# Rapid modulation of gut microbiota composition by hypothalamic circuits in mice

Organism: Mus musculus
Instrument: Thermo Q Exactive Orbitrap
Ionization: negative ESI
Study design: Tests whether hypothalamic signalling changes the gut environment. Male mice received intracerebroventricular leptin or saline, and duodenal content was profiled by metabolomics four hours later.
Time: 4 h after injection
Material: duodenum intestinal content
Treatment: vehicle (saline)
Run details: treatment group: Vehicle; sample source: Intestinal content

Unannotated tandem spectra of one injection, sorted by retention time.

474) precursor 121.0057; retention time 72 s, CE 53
65.9988 (100), 70.1011 (40), 91.0198 (49), 108.0229 (65)

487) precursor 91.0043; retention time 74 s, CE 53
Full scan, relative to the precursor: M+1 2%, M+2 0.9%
60.9570 (100), 70.6511 (92), 74.6643 (87)

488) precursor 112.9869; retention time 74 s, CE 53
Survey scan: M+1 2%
68.9958 (100)

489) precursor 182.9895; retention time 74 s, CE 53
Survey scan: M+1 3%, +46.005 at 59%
68.9958 (100), 112.9871 (32)

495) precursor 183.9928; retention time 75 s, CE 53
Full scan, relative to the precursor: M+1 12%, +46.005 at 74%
68.9958 (100), 69.9992 (49), 91.9912 (4), 112.9868 (9), 113.9902 (20)

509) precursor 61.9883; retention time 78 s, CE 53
61.9883 (100)

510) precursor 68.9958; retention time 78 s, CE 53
63.9568 (100)

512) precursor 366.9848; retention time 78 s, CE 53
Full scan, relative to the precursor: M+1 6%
68.9958 (100), 112.9871 (30), 182.9894 (5)

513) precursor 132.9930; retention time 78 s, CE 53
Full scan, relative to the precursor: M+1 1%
68.9958 (100), 91.9922 (6), 112.9870 (17)

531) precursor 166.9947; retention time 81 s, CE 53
56.9085 (11), 68.9960 (100), 83.0445 (13), 91.9882 (39), 91.9943 (41), 133.0732 (16)

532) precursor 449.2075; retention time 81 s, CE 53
50.9521 (59), 61.9887 (96), 91.9904 (100), 153.0251 (94)

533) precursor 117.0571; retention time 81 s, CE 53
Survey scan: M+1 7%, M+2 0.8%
71.0504 (82), 117.0571 (100)

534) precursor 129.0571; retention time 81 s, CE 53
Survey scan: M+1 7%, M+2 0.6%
82.0826 (7), 84.9437 (10), 93.0585 (6), 129.0571 (100)

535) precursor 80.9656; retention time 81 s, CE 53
80.9657 (100)

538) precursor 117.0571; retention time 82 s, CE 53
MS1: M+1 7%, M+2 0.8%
66.0100 (15), 71.0504 (30), 72.0536 (100), 91.9899 (17), 100.9272 (16)

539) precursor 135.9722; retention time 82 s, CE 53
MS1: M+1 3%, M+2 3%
79.9579 (8), 80.9657 (39), 85.1087 (4), 105.9619 (7), 135.9724 (100)

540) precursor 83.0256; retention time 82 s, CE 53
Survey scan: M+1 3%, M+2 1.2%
50.8076 (2), 53.7630 (2), 54.6068 (2), 56.4434 (2), 74.7300 (2), 83.0255 (100)

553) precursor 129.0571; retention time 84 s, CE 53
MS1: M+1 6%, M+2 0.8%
56.9355 (35), 61.6380 (32), 66.6794 (44), 91.9880 (100), 91.9939 (98), 93.2984 (40)

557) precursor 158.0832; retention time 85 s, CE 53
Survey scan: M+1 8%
60.8876 (7), 74.0250 (100), 90.0233 (6), 133.9494 (8)

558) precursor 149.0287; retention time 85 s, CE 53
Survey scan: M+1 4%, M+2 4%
57.0344 (31), 88.0466 (27), 91.9898 (100), 103.0413 (45), 129.0821 (24), 149.0289 (60)

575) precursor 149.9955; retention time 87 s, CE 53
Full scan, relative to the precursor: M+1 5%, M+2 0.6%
91.9931 (14), 106.0059 (51), 119.9076 (15), 129.9202 (16), 146.8906 (15), 149.9957 (100)

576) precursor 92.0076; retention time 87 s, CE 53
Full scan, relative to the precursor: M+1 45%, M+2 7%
63.0267 (100), 67.4067 (93), 79.7942 (93)

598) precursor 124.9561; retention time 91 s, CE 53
79.9576 (11), 96.9611 (100)

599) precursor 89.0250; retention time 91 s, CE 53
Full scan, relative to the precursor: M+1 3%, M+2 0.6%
71.0141 (3), 87.0093 (2), 89.0251 (100)

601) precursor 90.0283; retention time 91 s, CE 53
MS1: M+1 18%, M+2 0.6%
72.0173 (3), 88.0127 (2), 90.0285 (100)

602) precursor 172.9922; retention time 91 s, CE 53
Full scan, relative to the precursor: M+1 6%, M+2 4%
79.9578 (11), 93.0355 (100), 172.9924 (13)

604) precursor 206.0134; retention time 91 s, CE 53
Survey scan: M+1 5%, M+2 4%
80.9656 (100)

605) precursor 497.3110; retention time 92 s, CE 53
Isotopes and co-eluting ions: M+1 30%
89.0251 (100), 96.9610 (5), 407.2818 (14), 497.3125 (11)

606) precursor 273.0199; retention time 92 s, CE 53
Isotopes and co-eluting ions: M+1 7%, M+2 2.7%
68.9958 (100), 89.0251 (33), 112.9870 (22), 182.9896 (5)

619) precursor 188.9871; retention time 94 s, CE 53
79.9578 (9), 99.9271 (57), 100.9350 (30), 108.0734 (7), 109.0311 (40), 115.9222 (100), 131.8692 (9)

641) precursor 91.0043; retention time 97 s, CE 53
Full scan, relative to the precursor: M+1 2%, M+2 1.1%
54.3943 (70), 60.3124 (84), 61.4442 (95), 68.6424 (100)

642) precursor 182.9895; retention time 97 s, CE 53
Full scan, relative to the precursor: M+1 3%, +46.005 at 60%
68.9958 (100), 112.9871 (26)

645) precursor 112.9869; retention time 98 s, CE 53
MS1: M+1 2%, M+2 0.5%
68.9958 (100)

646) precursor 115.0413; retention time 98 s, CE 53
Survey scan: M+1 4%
74.8767 (35), 78.0450 (33), 91.9928 (100), 115.0415 (43)

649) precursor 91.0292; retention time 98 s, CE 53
52.5807 (3), 53.9350 (4), 55.3485 (3), 61.5280 (3), 64.5475 (4), 75.1558 (3), 91.0294 (100)

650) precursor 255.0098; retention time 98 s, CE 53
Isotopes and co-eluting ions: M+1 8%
60.0184 (8), 89.0252 (100), 91.9923 (22), 119.1469 (9)

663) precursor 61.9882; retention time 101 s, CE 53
61.9883 (100)

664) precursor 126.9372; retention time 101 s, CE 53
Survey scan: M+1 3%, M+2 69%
82.9466 (100), 91.9883 (7), 91.9931 (8)

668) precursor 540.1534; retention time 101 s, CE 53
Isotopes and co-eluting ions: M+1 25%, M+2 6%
65.0397 (7), 67.0191 (5), 79.9577 (26), 91.0561 (12), 93.0355 (40), 119.0517 (72), 121.0310 (100), 135.0467 (12), 241.0877 (40), 321.0443 (28)

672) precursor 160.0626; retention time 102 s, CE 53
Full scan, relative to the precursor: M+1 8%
56.6491 (54), 66.1448 (64), 70.8753 (57), 72.5529 (61), 73.4433 (63), 88.0414 (100), 91.9900 (79)

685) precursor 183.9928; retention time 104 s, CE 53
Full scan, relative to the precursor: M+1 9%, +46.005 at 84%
68.9958 (100), 69.9992 (47), 86.0270 (4), 112.9869 (11), 113.9903 (16)

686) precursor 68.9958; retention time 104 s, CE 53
57.4743 (100)

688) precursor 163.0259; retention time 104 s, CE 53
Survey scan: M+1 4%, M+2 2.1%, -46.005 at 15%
50.7148 (22), 53.5940 (24), 60.7268 (25), 74.3872 (28), 75.0967 (30), 88.7317 (29), 91.9889 (100), 106.3431 (33), 134.9520 (32)

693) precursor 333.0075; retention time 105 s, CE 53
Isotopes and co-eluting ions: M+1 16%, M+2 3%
70.8848 (5), 91.0199 (31), 132.0236 (24), 133.0312 (10), 195.0469 (10), 208.0553 (14), 223.0413 (17), 253.0506 (100), 329.3836 (6), 333.0105 (11)

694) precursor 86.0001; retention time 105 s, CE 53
61.9754 (6), 79.0088 (6), 79.9329 (7), 86.0002 (100)

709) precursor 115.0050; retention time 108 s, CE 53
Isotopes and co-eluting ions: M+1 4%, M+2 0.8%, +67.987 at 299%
71.0140 (100), 115.0050 (12)

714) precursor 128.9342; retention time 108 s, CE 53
59.9770 (9), 84.9436 (100), 85.0300 (16), 91.9913 (82)

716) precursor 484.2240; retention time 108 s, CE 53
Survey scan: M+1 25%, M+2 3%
59.9553 (12), 79.9578 (37), 81.9537 (38), 88.0410 (63), 91.9895 (51), 91.9946 (14), 102.9049 (17), 110.0057 (13), 113.0731 (16), 114.9582 (14), 141.1050 (27), 185.0942 (93), 484.2247 (100)

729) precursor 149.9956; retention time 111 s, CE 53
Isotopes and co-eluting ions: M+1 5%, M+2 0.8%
57.9103 (19), 79.9675 (19), 106.0064 (38), 117.0768 (20), 149.9962 (100)

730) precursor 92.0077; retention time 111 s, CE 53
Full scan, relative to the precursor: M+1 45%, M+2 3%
50.2948 (86), 55.5632 (82), 56.2275 (85), 64.8631 (93), 64.8665 (91), 71.0091 (88), 71.2877 (100)

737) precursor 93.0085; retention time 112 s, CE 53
64.0069 (27), 65.0145 (72), 65.9986 (41), 93.0104 (100)

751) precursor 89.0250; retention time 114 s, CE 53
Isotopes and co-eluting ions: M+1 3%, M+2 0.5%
71.0140 (3), 83.0742 (1), 87.0094 (2), 89.0251 (100)

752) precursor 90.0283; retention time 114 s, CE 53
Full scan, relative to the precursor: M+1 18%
56.3887 (3), 57.9912 (3), 63.3600 (3), 90.0285 (100)

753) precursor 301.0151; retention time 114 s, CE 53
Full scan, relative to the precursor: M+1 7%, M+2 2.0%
68.9959 (13), 73.0297 (100), 99.0097 (6), 117.0208 (56)

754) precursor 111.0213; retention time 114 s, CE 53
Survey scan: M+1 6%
70.0370 (1), 91.9909 (2), 93.6102 (1), 111.0214 (100)

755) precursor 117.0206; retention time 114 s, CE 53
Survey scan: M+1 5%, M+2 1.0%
73.0297 (100), 74.0331 (9), 75.0338 (92), 101.0142 (12)

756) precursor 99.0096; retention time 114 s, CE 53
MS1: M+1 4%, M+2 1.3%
55.0188 (22), 57.9756 (14), 71.0141 (14), 91.9884 (23), 91.9946 (16), 93.9309 (8), 99.0098 (100)

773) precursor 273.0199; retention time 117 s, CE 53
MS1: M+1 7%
68.9959 (100), 89.0252 (32), 91.9910 (9), 112.9871 (22)

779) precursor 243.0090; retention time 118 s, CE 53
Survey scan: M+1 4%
54.9983 (39), 57.9757 (100), 59.0140 (45), 91.9934 (52), 142.0679 (61), 142.9999 (66)

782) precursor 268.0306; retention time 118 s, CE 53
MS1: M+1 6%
61.9883 (100), 91.9922 (6)

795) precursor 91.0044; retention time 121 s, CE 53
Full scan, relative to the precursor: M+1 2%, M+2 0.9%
52.1521 (93), 70.9074 (96), 75.7369 (100)

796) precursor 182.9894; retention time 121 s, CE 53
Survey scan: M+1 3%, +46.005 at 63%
68.9958 (100), 112.9871 (29)

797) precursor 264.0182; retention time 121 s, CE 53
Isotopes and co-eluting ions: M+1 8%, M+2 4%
57.9757 (100)
